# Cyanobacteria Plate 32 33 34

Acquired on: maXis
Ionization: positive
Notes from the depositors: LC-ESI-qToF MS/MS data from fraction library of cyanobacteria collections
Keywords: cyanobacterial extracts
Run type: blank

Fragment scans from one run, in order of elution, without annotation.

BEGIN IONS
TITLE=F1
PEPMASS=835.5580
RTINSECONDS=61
226.953 4
709.429 4
833.549 4
835.556 100
END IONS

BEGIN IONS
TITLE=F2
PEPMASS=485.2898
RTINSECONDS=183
175.109 10
198.116 11
225.160 12
227.140 19
227.178 10
229.156 17
254.102 10
263.184 11
319.240 30
337.252 30
338.253 17
412.285 100
413.280 24
430.296 73
431.296 21
448.307 45
449.305 29
466.318 97
467.319 36
470.284 23
476.790 17
485.295 19
END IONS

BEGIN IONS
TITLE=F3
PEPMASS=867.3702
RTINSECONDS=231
437.193 4
453.167 100
454.172 26
455.172 18
END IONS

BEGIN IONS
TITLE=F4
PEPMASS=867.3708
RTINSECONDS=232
437.185 5
453.168 100
454.173 31
455.169 14
END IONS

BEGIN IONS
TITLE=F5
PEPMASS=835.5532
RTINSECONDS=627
835.553 100
END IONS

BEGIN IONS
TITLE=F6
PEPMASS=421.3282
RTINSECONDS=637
254.097 6
359.208 9
419.196 4
421.328 100
END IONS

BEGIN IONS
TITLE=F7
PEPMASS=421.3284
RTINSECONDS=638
174.986 4
184.888 4
254.096 6
341.199 5
359.210 7
377.224 4
395.231 7
421.328 100
END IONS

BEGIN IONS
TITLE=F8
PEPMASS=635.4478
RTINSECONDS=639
172.097 4
342.274 4
363.256 3
509.307 8
635.447 100
END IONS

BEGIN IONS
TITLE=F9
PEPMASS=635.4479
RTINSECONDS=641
129.052 7
240.082 4
421.323 6
509.310 5
510.310 5
511.312 8
635.449 100
END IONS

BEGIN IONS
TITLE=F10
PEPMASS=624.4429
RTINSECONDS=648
349.240 1
495.291 7
496.296 5
621.434 100
622.436 71
624.442 4
END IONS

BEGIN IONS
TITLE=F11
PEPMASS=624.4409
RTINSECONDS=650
349.236 1
350.239 1
495.292 4
496.296 4
621.303 2
621.362 1
621.435 100
622.022 1
622.436 67
622.529 2
624.447 2
END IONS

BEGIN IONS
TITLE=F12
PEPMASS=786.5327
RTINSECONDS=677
123.090 16
124.087 100
125.088 7
663.444 6
664.456 8
782.479 11
783.473 4
END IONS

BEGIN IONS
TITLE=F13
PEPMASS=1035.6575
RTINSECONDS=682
327.251 4
1035.657 100
END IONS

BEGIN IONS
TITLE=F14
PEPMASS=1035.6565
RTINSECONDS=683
695.388 4
1035.657 100
END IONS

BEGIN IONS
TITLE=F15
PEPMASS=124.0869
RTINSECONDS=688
123.092 22
124.087 100
END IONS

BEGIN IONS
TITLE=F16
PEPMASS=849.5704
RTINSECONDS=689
226.954 3
341.271 5
509.307 3
510.305 3
723.435 3
779.565 2
846.580 2
847.545 3
849.569 100
END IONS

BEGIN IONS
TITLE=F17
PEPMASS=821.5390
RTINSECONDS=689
129.051 3
156.112 6
183.100 6
821.538 100
END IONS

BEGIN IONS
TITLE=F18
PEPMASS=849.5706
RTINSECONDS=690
509.311 2
510.320 3
577.374 1
724.454 2
779.572 2
781.574 2
846.622 2
847.286 2
847.597 2
849.570 100
END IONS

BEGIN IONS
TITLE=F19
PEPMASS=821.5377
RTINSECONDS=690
549.328 7
695.392 7
821.540 100
END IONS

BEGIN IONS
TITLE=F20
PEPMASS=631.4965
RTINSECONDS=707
111.042 24
129.057 28
179.135 23
326.877 36
341.268 100
342.274 44
359.287 40
509.318 32
613.471 44
END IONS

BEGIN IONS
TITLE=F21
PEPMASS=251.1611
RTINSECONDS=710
124.088 6
172.097 100
186.110 12
END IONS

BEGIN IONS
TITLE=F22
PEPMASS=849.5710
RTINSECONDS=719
577.379 4
779.573 5
849.573 100
END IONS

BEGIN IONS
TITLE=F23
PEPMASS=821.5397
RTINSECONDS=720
495.294 4
821.539 100
END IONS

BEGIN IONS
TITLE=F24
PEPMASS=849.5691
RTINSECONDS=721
237.149 3
847.582 4
849.570 100
END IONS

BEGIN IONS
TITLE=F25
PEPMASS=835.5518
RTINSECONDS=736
495.293 5
509.305 3
563.362 2
709.416 3
710.423 2
835.552 100
END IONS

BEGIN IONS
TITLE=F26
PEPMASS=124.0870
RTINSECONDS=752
107.061 5
124.086 100
END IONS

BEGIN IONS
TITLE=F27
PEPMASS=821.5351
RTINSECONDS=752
821.537 100
END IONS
